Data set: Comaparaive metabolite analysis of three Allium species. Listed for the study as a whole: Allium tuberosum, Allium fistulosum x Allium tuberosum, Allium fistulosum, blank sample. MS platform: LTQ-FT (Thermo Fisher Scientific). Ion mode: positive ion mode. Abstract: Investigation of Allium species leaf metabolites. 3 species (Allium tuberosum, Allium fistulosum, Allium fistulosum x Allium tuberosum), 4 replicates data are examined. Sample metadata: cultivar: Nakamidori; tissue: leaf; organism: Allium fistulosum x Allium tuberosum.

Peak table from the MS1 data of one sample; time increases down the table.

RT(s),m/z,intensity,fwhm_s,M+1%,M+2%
3191,1216.531,2.5e4,13,49,-
3192,1123.721,2.8e4,56,-,-
3192,645.251,2.7e4,31,-,-
3194,555.185,1.5e4,31,-,-
3196,649.413,2.7e4,13,-,-
3196,1218.586,1.4e4,14,-,-
3197,583.407,3.6e4,13,41,-
3197,661.413,1.7e4,14,-,-
3198,1215.528,2.2e4,14,-,-
3200,602.431,5.4e4,15,25,-
3200,554.169,2.4e4,27,-,-
3201,565.406,4.7e4,13,39,-
3201,435.291,2.4e4,10,-,-
3201,585.424,2.0e4,13,-,-
3203,408.254,3.1e4,9,-,-
3203,628.186,2.9e4,25,-,-
3203,1152.592,2.0e4,37,-,-
3204,800.540,2.0e4,21,-,-
3204,794.600,1.5e4,6,-,-
3206,539.148,2.3e4,33,-,-
3206,1186.314,2.1e4,20,-,-
3207,611.170,5.6e4,111,-,-
3207,797.533,2.9e4,20,-,-
3207,382.030,2.5e4,23,-,-
3207,602.431,1.9e4,6,-,-
3207,1011.733,1.4e4,14,-,-
3208,519.141,6.6e4,31,-,-
3208,376.045,5.8e4,6,15,-
3208,847.611,3.2e4,29,-,-
3208,718.229,2.5e4,40,-,-
3208,521.138,1.6e4,12,-,-
3208,376.050,1.5e4,16,-,-
3210,667.180,6.1e4,39,35,26
3210,1038.492,2.5e4,38,63,-
3210,861.625,2.4e4,18,-,-
3210,537.143,2.3e4,23,-,-
3210,777.538,1.6e4,20,-,-
3210,519.132,1.5e4,16,-,-
3212,1271.738,8.7e4,17,83,32
3212,808.599,6.9e4,32,57,-
3212,1132.747,5.0e4,21,61,-
3212,408.254,3.7e4,18,45,-
3212,615.490,3.6e4,24,41,-
3212,741.199,2.9e4,42,-,-
3212,794.565,2.4e4,35,53,-
3212,371.102,2.2e4,20,-,-
3212,694.499,2.2e4,16,-,-
3212,1198.697,2.1e4,26,117,-
3212,864.625,2.0e4,22,43,-
3212,1184.806,1.7e4,14,158,-
3212,1153.595,1.6e4,25,-,-
3212,816.990,1.4e4,17,-,-
3213,1385.837,5.6e4,23,90,37
3213,796.529,5.5e4,20,87,-
3213,538.150,3.8e4,27,-,-
3213,897.633,3.7e4,41,53,-
3213,799.538,3.6e4,29,-,-
3213,308.001,3.0e4,10,-,-
3213,1118.733,2.5e4,78,79,-
3213,815.511,2.4e4,23,65,-
3213,520.140,2.1e4,21,-,-
3213,656.528,2.0e4,17,-,-
3213,848.613,1.7e4,23,-,-
3213,721.511,1.5e4,14,-,-
3213,705.213,1.5e4,44,-,-
3213,1090.327,1.4e4,13,-,-
3215,685.190,2.5e4,35,-,-
3215,628.185,2.1e4,14,48,-
3215,1154.589,1.9e4,32,71,-
3215,1173.308,1.4e4,21,-,-
3216,1040.489,2.0e4,20,86,-
3216,1161.351,1.4e4,17,78,-
3218,810.606,1.5e4,22,-,-
3221,599.431,9.9e4,18,40,-
3221,584.420,6.3e4,19,-,-
3221,435.291,4.4e4,13,-,-
3221,583.407,2.2e4,10,43,-
3221,583.427,1.5e4,11,42,-
3221,784.529,1.4e4,19,-,-
3223,649.413,2.4e4,19,-,-
3223,628.184,2.0e4,8,-,-
3224,602.431,6.5e4,14,25,-
3224,599.372,6.4e4,14,35,-
3224,565.406,5.9e4,14,42,-
3224,661.414,2.6e4,16,-,-
3224,599.452,1.4e4,10,-,-
3226,308.001,4.0e4,14,-,-
3226,615.396,2.6e4,21,-,-
3226,861.509,1.7e4,13,-,-
3226,583.407,1.7e4,8,-,-
3226,631.403,1.6e4,21,-,-
3229,1000.295,2.1e4,13,-,-
3231,753.556,3.5e4,23,55,-
3231,1199.701,1.3e4,17,-,-
3232,1361.838,4.1e4,26,77,-
3232,378.029,3.7e4,18,-,-
3232,784.599,2.9e4,25,-,-
3232,1187.199,2.5e4,27,-,-
3232,785.031,1.7e4,32,-,-
3234,1271.740,7.2e4,27,-,-
3234,1225.705,6.4e4,27,79,31
3234,591.501,3.2e4,36,50,-
3234,1273.747,2.5e4,30,-,-
3234,1216.578,1.4e4,12,-,-
3234,1015.312,1.4e4,29,-,-
3236,639.405,3.1e4,30,-,-
3236,613.168,2.6e4,60,-,-
3236,617.410,2.3e4,15,38,-
3236,1187.701,1.7e4,18,-,-
3236,1160.352,1.6e4,65,-,-
3236,655.380,1.5e4,25,-,-
3236,867.269,1.5e4,69,-,-
3238,770.582,7.7e4,27,44,-
3238,1086.332,5.3e4,72,-,-
3238,642.200,1.7e4,26,-,-
3238,785.602,1.7e4,18,-,-
3238,791.512,1.4e4,13,-,-
3238,702.232,1.3e4,10,-,-
3239,600.425,3.4e4,17,-,-
3239,775.538,2.6e4,28,77,-
3239,628.218,1.6e4,40,-,-
3239,1090.330,1.5e4,37,-,-
3243,378.029,3.9e4,15,-,-
3243,382.030,2.3e4,55,-,-
3243,1186.699,1.7e4,20,-,-
3243,541.283,1.4e4,13,-,-
3244,818.987,1.5e4,42,-,-
3246,924.277,5.1e4,75,-,-
3246,982.655,2.3e4,22,61,-
3246,806.463,1.7e4,49,-,-
3246,266.233,1.4e4,39,-,-
3248,938.292,3.8e4,72,77,-
3248,309.998,3.8e4,36,-,-
3248,641.516,1.5e4,15,-,-
3249,1161.353,1.9e4,69,-,-
3251,379.040,9.7e4,38,-,-
3251,1087.332,5.0e4,72,89,53
3251,779.233,1.5e4,74,-,-
3253,1073.317,4.0e4,80,-,-
3253,1139.698,2.5e4,75,-,-
3253,873.184,2.4e4,36,60,-
3253,470.359,2.2e4,90,-,-
3253,814.992,1.9e4,37,-,-
3253,1022.224,1.7e4,36,-,-
3254,739.357,3.6e4,44,44,-
3254,1012.313,3.3e4,74,-,-
3254,940.290,2.4e4,74,-,-
3254,723.147,2.0e4,56,-,-
3254,1147.337,1.8e4,56,-,-
3254,797.402,1.7e4,39,-,-
3254,723.382,1.6e4,37,-,-
3254,617.517,1.5e4,43,-,-
3254,669.176,1.4e4,24,-,-
3256,1123.649,1.1e5,79,-,-
3256,282.280,1.0e5,15,25,-
3256,810.401,4.8e4,19,-,-
3256,1094.246,4.3e4,60,-,-
3256,796.598,4.2e4,25,-,-
3256,813.377,4.0e4,39,-,-
3256,778.233,3.3e4,79,-,-
3256,1140.627,2.5e4,70,58,-
3256,792.248,2.2e4,72,-,-
3256,1169.266,2.2e4,60,-,-
3256,1147.078,1.6e4,10,-,-
3256,801.552,1.6e4,20,-,-
3256,776.219,1.3e4,20,-,-
3258,1095.244,5.3e4,50,50,33
3258,381.037,4.5e4,32,-,-
3258,872.187,3.4e4,56,-,-
3258,925.277,3.3e4,75,86,46
3258,1125.654,2.8e4,74,-,-
3258,891.284,1.6e4,51,-,-
3258,1078.272,1.6e4,45,84,-
3258,629.185,1.4e4,71,-,-
3259,945.207,4.1e4,60,78,68
3259,1019.225,3.0e4,36,85,70
3259,810.941,1.6e4,24,-,-
3259,553.598,1.6e4,24,-,-
3259,612.212,1.3e4,20,-,-
3261,1072.316,4.0e4,77,-,-
3261,797.167,3.5e4,59,-,-
3261,1013.313,2.5e4,70,84,-
3261,1167.266,2.0e4,64,111,-
3261,1140.701,2.0e4,79,-,-
3261,887.397,1.9e4,37,-,-
3261,799.163,1.3e4,47,-,-
3263,871.187,4.7e4,48,-,-
3263,865.272,4.5e4,72,-,-
3263,814.377,2.3e4,27,-,-
3263,1123.755,2.0e4,19,-,-
3263,1077.272,1.9e4,34,-,-
3263,792.446,1.8e4,72,-,-
3263,1113.343,1.6e4,39,-,-
3263,1170.266,1.5e4,29,-,-
3263,1162.352,1.4e4,43,-,-
3263,718.427,1.3e4,67,-,-
3265,850.257,7.2e4,75,-,-
3265,1093.246,5.5e4,62,-,-
3265,827.496,4.0e4,12,53,-
3265,649.127,3.8e4,64,-,-
